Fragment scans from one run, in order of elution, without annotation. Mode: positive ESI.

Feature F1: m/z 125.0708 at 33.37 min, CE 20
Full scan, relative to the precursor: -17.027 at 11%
<peaks>
125.070=100
84.044=49
</peaks>

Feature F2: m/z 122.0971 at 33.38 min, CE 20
<peaks>
122.097=100
</peaks>

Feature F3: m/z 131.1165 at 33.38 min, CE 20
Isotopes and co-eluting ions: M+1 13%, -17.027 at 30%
<peaks>
86.096=100
</peaks>

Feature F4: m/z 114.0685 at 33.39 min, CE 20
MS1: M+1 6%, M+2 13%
<peaks>
70.064=100
114.066=90
</peaks>

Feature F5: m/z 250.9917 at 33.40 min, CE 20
<peaks>
223.975=100
241.985=73
196.965=39
</peaks>

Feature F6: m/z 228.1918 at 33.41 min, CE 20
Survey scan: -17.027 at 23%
<peaks>
95.085=100
109.101=96
67.054=43
83.085=37
</peaks>

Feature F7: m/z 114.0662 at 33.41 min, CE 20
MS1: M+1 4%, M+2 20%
<peaks>
70.065=100
114.066=70
</peaks>

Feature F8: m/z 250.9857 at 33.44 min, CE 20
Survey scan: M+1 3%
<peaks>
241.986=100
223.975=92
250.985=69
196.965=61
</peaks>

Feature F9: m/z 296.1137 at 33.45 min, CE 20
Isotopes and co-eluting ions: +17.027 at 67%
<peaks>
87.044=100
</peaks>

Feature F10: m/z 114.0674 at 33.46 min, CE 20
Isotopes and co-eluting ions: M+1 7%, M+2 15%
<peaks>
70.065=100
114.067=92
</peaks>

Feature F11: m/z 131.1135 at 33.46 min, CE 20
<peaks>
86.096=100
89.072=20
131.117=19
</peaks>

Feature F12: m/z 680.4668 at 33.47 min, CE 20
<peaks>
663.455=100
664.458=53
607.390=23
665.458=15
608.401=10
</peaks>

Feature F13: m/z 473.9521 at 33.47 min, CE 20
<peaks>
473.955=100
464.957=84
</peaks>

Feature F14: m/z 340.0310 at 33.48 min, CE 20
<peaks>
90.054=100
338.342=99
114.067=52
</peaks>

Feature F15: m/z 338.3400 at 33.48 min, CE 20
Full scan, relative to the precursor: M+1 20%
<peaks>
338.341=100
90.055=94
</peaks>

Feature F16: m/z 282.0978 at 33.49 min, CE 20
<peaks>
73.028=100
282.099=74
</peaks>

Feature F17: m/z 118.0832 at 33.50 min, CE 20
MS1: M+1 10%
<peaks>
72.081=100
</peaks>

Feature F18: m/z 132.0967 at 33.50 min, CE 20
<peaks>
86.096=100
89.071=28
</peaks>

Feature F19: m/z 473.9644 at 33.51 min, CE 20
<peaks>
473.960=100
</peaks>

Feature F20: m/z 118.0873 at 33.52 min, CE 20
<peaks>
72.081=100
</peaks>

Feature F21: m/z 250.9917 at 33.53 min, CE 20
<peaks>
223.976=100
241.987=72
196.966=61
</peaks>

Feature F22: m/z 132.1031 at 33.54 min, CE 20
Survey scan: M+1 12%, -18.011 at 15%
<peaks>
86.096=100
</peaks>

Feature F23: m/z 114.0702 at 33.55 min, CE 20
<peaks>
70.065=100
</peaks>

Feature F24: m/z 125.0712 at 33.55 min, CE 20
<peaks>
125.071=100
</peaks>

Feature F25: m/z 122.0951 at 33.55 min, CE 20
<peaks>
122.097=100
</peaks>

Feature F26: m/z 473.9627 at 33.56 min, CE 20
<peaks>
464.958=100
473.960=99
</peaks>

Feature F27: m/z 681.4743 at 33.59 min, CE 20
<peaks>
663.455=100
664.457=62
607.391=20
665.458=17
608.395=9
</peaks>

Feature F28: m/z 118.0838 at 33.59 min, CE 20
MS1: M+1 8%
<peaks>
72.081=100
</peaks>

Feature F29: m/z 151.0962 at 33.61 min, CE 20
<peaks>
95.061=100
</peaks>

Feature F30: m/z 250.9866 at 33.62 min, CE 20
<peaks>
223.975=100
241.986=81
196.965=62
250.986=39
</peaks>

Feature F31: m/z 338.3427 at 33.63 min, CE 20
<peaks>
90.055=100
338.343=78
</peaks>

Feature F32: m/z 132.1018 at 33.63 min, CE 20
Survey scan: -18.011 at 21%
<peaks>
86.097=100
</peaks>

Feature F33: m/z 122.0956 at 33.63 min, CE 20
<peaks>
122.096=100
</peaks>

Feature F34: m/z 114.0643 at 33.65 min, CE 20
<peaks>
114.066=100
70.066=81
</peaks>

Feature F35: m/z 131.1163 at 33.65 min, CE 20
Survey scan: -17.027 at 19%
<peaks>
86.096=100
</peaks>

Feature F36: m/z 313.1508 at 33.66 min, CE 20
<peaks>
91.055=100
311.197=31
149.024=30
</peaks>

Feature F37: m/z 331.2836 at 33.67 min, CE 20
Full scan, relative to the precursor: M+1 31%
<peaks>
91.054=100
149.022=34
</peaks>

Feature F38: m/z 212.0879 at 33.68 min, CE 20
<peaks>
212.095=100
</peaks>

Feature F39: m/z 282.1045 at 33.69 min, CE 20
<peaks>
73.028=100
</peaks>

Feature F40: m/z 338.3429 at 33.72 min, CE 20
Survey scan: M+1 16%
<peaks>
90.055=100
338.340=78
</peaks>

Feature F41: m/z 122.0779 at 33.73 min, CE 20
<peaks>
122.096=100
</peaks>

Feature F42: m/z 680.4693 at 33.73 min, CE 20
<peaks>
663.456=100
664.459=41
607.391=10
665.458=10
608.394=7
</peaks>

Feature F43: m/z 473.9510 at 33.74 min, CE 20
<peaks>
464.957=100
</peaks>

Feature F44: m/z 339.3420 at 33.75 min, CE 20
<peaks>
90.055=100
</peaks>

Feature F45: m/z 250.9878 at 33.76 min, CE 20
<peaks>
223.976=100
241.987=89
196.964=62
250.987=48
</peaks>

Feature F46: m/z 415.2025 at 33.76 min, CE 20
<peaks>
119.086=100
</peaks>

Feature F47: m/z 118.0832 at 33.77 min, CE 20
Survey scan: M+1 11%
<peaks>
72.081=100
</peaks>

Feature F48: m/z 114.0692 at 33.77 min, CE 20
<peaks>
114.067=100
70.065=96
</peaks>

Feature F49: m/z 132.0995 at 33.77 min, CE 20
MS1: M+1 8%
<peaks>
86.096=100
</peaks>

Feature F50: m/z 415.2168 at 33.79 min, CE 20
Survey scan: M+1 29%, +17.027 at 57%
<peaks>
119.085=100
</peaks>

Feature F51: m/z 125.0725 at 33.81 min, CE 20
<peaks>
125.070=100
84.045=78
</peaks>

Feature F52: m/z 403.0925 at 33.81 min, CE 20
<peaks>
403.091=100
</peaks>

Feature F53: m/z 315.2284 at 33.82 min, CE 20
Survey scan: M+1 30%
<peaks>
91.054=100
149.023=47
315.231=47
</peaks>

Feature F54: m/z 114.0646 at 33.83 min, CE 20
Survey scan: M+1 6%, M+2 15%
<peaks>
70.065=100
114.066=99
</peaks>

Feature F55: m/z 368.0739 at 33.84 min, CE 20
<peaks>
118.086=100
</peaks>

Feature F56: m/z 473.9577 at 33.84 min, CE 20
<peaks>
473.962=100
</peaks>

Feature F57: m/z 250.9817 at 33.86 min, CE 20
<peaks>
223.976=100
241.987=67
196.966=63
</peaks>

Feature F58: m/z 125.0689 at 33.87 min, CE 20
<peaks>
125.070=100
</peaks>

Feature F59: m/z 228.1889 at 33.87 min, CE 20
<peaks>
95.086=100
67.054=47
109.101=45
81.070=45
</peaks>

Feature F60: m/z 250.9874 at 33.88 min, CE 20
<peaks>
223.975=100
241.987=83
250.988=50
196.964=45
</peaks>

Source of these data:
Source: Homo sapiens
Mass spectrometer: Bruker Impact II QqTOF
Study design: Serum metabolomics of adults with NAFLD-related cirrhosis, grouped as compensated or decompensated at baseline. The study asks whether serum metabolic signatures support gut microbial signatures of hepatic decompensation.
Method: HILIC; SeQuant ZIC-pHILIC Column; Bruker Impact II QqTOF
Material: serum
Clinical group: decompensated NAFLD-related cirrhosis
Sample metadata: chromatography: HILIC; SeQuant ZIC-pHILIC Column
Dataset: Cirrhosis-related metabolomics study
